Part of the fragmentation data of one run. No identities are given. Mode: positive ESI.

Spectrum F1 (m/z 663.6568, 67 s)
551.281|10000, 607.295|9990, 552.239|5488, 495.261|3452, 496.223|2930, 608.277|2050, 337.133|746, 334.103|634, 428.084|629, 617.662|625, 550.834|616, 648.326|614, 537.210|613, 497.274|601, 571.399|540, 383.803|526, 645.277|523, 382.071|476, 648.901|457, 619.741|456, 597.962|445, 545.354|441

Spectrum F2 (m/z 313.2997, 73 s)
295.095|10000, 267.074|8550, 257.147|7188, 279.149|6611, 297.155|5991, 171.096|4741, 239.150|4326, 164.929|4143, 293.178|4080, 211.031|4019, 296.046|3948, 233.116|3909, 289.811|3672, 142.897|3508, 111.041|3428, 267.959|3330, 216.272|3127, 156.022|3101, 259.206|2917, 286.692|2888, 184.999|2839, 255.120|2825

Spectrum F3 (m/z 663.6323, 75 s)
607.290|10000, 551.284|9414, 552.199|5669, 608.251|3049, 607.511|1893, 495.239|1670, 627.183|1093, 624.493|1082, 648.866|818, 617.096|789, 639.147|732, 338.404|693, 533.209|674, 609.310|654, 619.022|651, 601.460|637, 616.702|632, 646.585|629, 616.059|626, 496.219|610, 604.398|592, 508.834|562

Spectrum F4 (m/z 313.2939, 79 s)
267.191|10000, 160.939|7192, 122.898|6313, 294.970|5869, 295.183|5332, 296.271|4045, 304.117|3794, 239.025|3748, 257.898|3567, 254.897|3040, 155.028|3025, 227.133|2898, 172.203|2891, 243.035|2700, 174.209|2693, 268.960|2583, 147.084|2517, 259.022|2330, 247.127|2312, 245.147|2286, 271.166|2246, 253.928|2219

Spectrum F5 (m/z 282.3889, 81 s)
265.285|10000, 247.210|7080, 245.216|5601, 263.146|4951, 135.174|2815, 163.077|2815, 177.046|2551, 248.301|2399, 191.206|2295, 205.098|2057, 119.037|2004, 179.085|1958, 149.177|1859, 237.011|1680, 259.837|1628, 123.065|1592, 125.104|1371, 253.084|1292, 153.065|1214, 105.110|1204, 264.180|1146, 238.057|1129

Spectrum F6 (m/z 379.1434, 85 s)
253.161|10000, 295.202|9258, 251.132|6465, 171.057|5586, 334.083|5444, 157.131|5093, 309.195|4658, 359.067|2854, 293.254|2727, 159.057|2720, 252.122|2517, 143.057|2507, 185.102|2434, 197.151|2383, 241.192|2357, 362.153|2355, 362.338|2334, 227.154|2236, 283.220|2145, 339.107|2115, 183.051|2104, 355.030|2045

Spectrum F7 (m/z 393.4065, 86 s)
268.125|10000, 269.210|3359, 376.238|3096, 251.172|2620, 375.280|1938, 267.201|1776, 336.054|1349, 148.940|1307, 309.139|1255, 374.139|1190, 335.069|1143, 377.146|1109, 227.058|1061, 333.056|1053, 279.992|1039, 238.991|1036, 323.197|964, 377.364|945, 242.153|932, 155.154|893, 311.122|880, 393.402|849

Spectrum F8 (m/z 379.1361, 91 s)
253.192|10000, 171.105|8706, 159.131|7905, 334.145|7627, 309.205|6104, 252.129|5269, 213.160|5259, 185.018|5000, 157.099|4751, 295.160|4729, 361.127|4075, 196.975|3252, 187.130|3250, 254.152|2876, 331.939|2686, 251.091|2676, 211.061|2433, 361.992|2423, 307.316|2275, 330.971|2175, 323.215|2023, 201.167|1810

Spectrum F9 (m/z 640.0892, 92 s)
622.053|10000, 196.108|8950, 603.417|8511, 310.097|8481, 527.068|7759, 214.046|6392, 609.736|6284, 488.178|6133, 552.022|5786, 496.304|5669, 542.991|5654, 579.147|5449, 533.491|5415, 382.138|5332, 620.010|5298, 577.086|4973, 636.710|4905, 551.332|4529, 616.310|4451, 603.054|4338, 587.234|4155, 604.555|3940

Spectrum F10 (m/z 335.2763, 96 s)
238.015|10000, 292.076|8325, 333.736|6367, 317.042|6362, 316.232|5244, 252.004|5225, 327.178|5166, 261.845|4658, 293.120|4258, 283.065|4226, 273.092|4092, 312.937|4060, 249.005|3962, 260.980|3813, 199.147|3765, 223.979|3677, 264.116|3535, 226.053|3445, 249.928|3325, 308.002|3318, 222.806|3215, 279.022|3103

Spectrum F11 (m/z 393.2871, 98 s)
268.071|10000, 376.226|8281, 335.184|4321, 267.112|3157, 376.815|3022, 377.157|2969, 375.314|2930, 251.206|2830, 269.212|2825, 169.210|2188, 266.285|1899, 333.983|1841, 227.125|1788, 149.012|1610, 336.022|1592, 372.147|1565, 375.651|1538, 252.162|1409, 309.107|1382, 281.102|1334, 293.241|1268, 375.052|1186

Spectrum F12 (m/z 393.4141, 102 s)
268.114|10000, 251.135|4956, 269.169|4707, 335.134|4524, 377.185|4490, 336.111|2942, 385.118|2778, 267.255|2318, 370.752|2174, 249.006|2156, 236.084|2106, 174.079|2104, 293.051|2078, 376.259|1956, 375.419|1913, 349.287|1772, 371.950|1749, 211.053|1707, 252.089|1682, 279.100|1609, 149.017|1599, 250.191|1566

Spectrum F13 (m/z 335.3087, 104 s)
238.048|10000, 315.871|9360, 280.036|9355, 225.053|9136, 316.216|7812, 275.071|7788, 314.087|7358, 212.067|7319, 289.803|6870, 285.966|6865, 209.932|6675, 264.012|6455, 261.022|6177, 252.023|6152, 277.954|6108, 262.022|6035, 240.038|6030, 177.022|5840, 293.045|5796, 299.866|5586, 309.928|5493, 268.100|5425

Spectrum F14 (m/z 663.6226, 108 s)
607.302|10000, 551.257|4993, 608.339|3630, 552.246|3323, 495.306|1356, 496.292|1271, 532.897|1065, 607.533|853, 644.349|818, 601.335|689, 464.024|663, 641.273|655, 646.890|649, 572.962|620, 497.898|606, 563.242|557, 599.959|538, 645.357|512, 623.148|511, 630.241|508, 615.663|498, 636.991|488

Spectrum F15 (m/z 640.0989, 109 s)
196.183|10000, 310.081|7168, 214.069|7163, 603.804|6362, 527.307|5947, 611.221|5698, 631.366|5146, 580.200|4739, 505.303|4265, 506.451|3672, 451.303|3589, 581.239|3440, 533.336|3438, 622.464|3264, 548.808|3262, 554.897|3254, 596.835|3162, 620.916|3130, 601.241|3003, 621.522|3003, 623.361|2886, 428.072|2876

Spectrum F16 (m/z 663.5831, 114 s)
607.286|10000, 551.266|7007, 495.229|3408, 552.202|2520, 496.254|2155, 652.877|1425, 618.089|1370, 573.025|1332, 334.083|1127, 637.241|1121, 608.441|1118, 607.983|1086, 617.807|1072, 623.022|1041, 607.659|904, 608.241|865, 549.934|788, 645.255|788, 515.991|730, 602.231|724, 589.834|710, 639.989|686

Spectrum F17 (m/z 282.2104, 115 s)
247.211|10000, 265.103|5820, 263.114|5728, 245.143|4102, 137.064|2815, 149.139|2656, 259.722|2480, 123.114|2163, 264.843|2095, 248.277|1907, 266.133|1875, 282.213|1833, 179.990|1764, 101.115|1752, 153.101|1644, 121.055|1637, 263.857|1603, 265.314|1448, 257.896|1388, 184.105|1293, 169.111|1220, 252.178|1182

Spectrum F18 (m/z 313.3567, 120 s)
295.161|10000, 296.168|7812, 266.040|7402, 151.132|7070, 294.931|6558, 253.195|6089, 125.052|5801, 297.143|4907, 227.161|4895, 257.168|4629, 311.241|4407, 119.084|4160, 276.993|4026, 185.065|4001, 267.224|3958, 277.190|3691, 254.201|3657, 218.064|3630, 189.067|3325, 109.127|3318, 290.150|3047, 256.272|3018

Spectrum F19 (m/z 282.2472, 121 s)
265.175|10000, 247.230|7261, 263.187|5586, 149.094|3645, 210.895|2416, 264.057|2174, 165.134|1918, 263.894|1790, 245.121|1558, 136.910|1422, 197.037|1350, 266.212|1349, 151.125|1292, 133.079|1225, 180.084|1162, 122.116|1153, 181.001|1112, 181.206|1066, 277.275|1058, 191.084|980, 246.748|964, 205.079|839

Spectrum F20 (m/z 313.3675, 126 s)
296.014|10000, 294.834|8994, 296.315|7710, 302.834|7173, 209.087|6787, 294.087|6562, 239.127|5688, 267.950|5347, 254.178|5137, 279.198|4841, 227.116|4749, 255.984|4377, 225.928|3945, 297.111|3911, 171.116|3816, 252.928|3787, 176.910|3501, 175.084|3381, 308.710|3303, 296.778|3291, 241.897|3196, 267.151|3008

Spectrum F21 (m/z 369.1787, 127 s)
350.072|10000, 351.113|9497, 334.201|6245, 275.928|5947, 125.090|5391, 189.079|5205, 309.017|4861, 283.054|4536, 249.098|4507, 352.226|4370, 329.021|4089, 337.116|3970, 209.208|3816, 111.078|3638, 240.022|3638, 349.063|3618, 282.084|3384, 300.803|3340, 321.079|3210, 351.861|3140, 326.843|2961, 365.097|2954

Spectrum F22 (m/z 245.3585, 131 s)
209.041|10000, 227.042|5278, 215.073|1118, 217.120|1078, 210.000|956, 201.097|740, 203.075|704, 227.845|688, 170.990|525, 177.209|469, 173.184|394, 172.943|371, 225.113|357, 228.023|356, 187.240|348

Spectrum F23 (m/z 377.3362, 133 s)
251.136|10000, 157.056|4719, 359.699|3547, 253.095|3186, 249.085|3142, 197.124|2966, 293.151|2937, 252.228|2842, 171.108|2803, 159.031|2695, 198.061|2493, 209.091|2372, 158.052|2322, 183.156|2178, 210.095|1986, 317.178|1936, 359.125|1832, 356.965|1815, 335.278|1560, 309.191|1539, 357.176|1520, 298.130|1454

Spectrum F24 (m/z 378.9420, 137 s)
253.140|10000, 293.108|7847, 157.056|7065, 334.090|6211, 361.143|6060, 309.175|5869, 251.132|5479, 213.121|4922, 307.210|4766, 159.011|4448, 243.126|4277, 225.078|4163, 129.057|4150, 283.138|3801, 211.211|3127, 339.034|3120, 252.109|3042, 333.110|2876, 171.082|2874, 295.219|2864, 361.951|2817, 359.835|2812

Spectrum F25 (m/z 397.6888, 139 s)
379.269|10000, 378.284|8096, 271.175|6973, 363.376|5464, 381.285|5107, 325.216|4951, 380.400|4473, 337.312|4009, 272.132|3992, 338.028|3972, 229.072|3757, 253.170|3716, 338.293|3601, 391.832|3489, 364.227|3262, 310.118|3018, 392.244|2881, 199.108|2834, 313.229|2722, 339.332|2576, 380.049|2473, 366.111|2382

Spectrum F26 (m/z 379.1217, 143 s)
253.130|10000, 334.098|9932, 159.129|5747, 251.103|5723, 252.153|4929, 171.073|4736, 309.230|3501, 337.278|2930, 293.161|2844, 359.295|2686, 257.116|2632, 145.072|2421, 299.919|2310, 339.023|2241, 295.276|2090, 197.139|2053, 148.999|1990, 332.123|1895, 131.025|1863, 195.058|1841, 199.085|1826, 212.998|1747

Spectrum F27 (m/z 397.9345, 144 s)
271.192|10000, 253.146|8857, 378.353|7959, 337.230|5991, 310.009|4192, 363.151|3870, 311.043|3721, 338.223|3525, 380.097|3369, 379.417|3179, 377.304|3154, 199.112|3132, 356.001|3125, 363.366|3091, 379.114|3008, 333.953|2925, 353.960|2915, 254.035|2864, 365.098|2834, 209.111|2812, 364.269|2803, 291.003|2744

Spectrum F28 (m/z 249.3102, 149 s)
163.167|10000, 231.006|8345, 212.085|6777, 163.928|6572, 170.990|5972, 137.177|5557, 229.932|5552, 110.927|4131, 188.053|3613, 200.085|3455, 175.991|3125, 221.178|2700, 172.959|2537, 205.062|2302, 183.116|1967, 226.803|1967, 229.122|1914, 187.053|1881, 231.928|1547, 119.989|953, 231.177|803

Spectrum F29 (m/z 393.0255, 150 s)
268.062|10000, 279.048|4106, 148.979|3467, 267.106|3215, 376.265|2581, 251.267|2271, 372.901|2146, 370.393|1925, 260.112|1896, 268.308|1799, 281.174|1527, 352.121|1487, 377.328|1453, 377.138|1370, 278.812|1318, 322.317|1290, 199.224|1221, 381.241|1173, 334.303|1152, 345.209|1108, 213.150|1035, 375.050|994

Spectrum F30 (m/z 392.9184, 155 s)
148.939|10000, 376.281|9531, 268.212|7104, 377.215|4751, 374.079|4348, 278.753|4231, 335.117|3530, 251.187|3472, 134.141|3369, 321.164|3208, 149.106|3052, 267.038|2971, 375.156|2598, 293.151|2593, 371.420|2561, 307.305|2401, 310.101|2220, 269.114|2115, 351.120|2053, 250.210|1990, 331.929|1896, 198.920|1888

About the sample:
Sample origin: Fungi
Instrument: amaZon X
Preparation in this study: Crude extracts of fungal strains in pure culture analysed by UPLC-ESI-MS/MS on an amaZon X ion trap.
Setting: root endosphere isolate
Material: crude extract of pure fungal culture
Method: UPLC-ESI-MS/MS, amaZon X
Study: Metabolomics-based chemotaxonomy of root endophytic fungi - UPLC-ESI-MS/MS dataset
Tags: Endophytes, Fungi
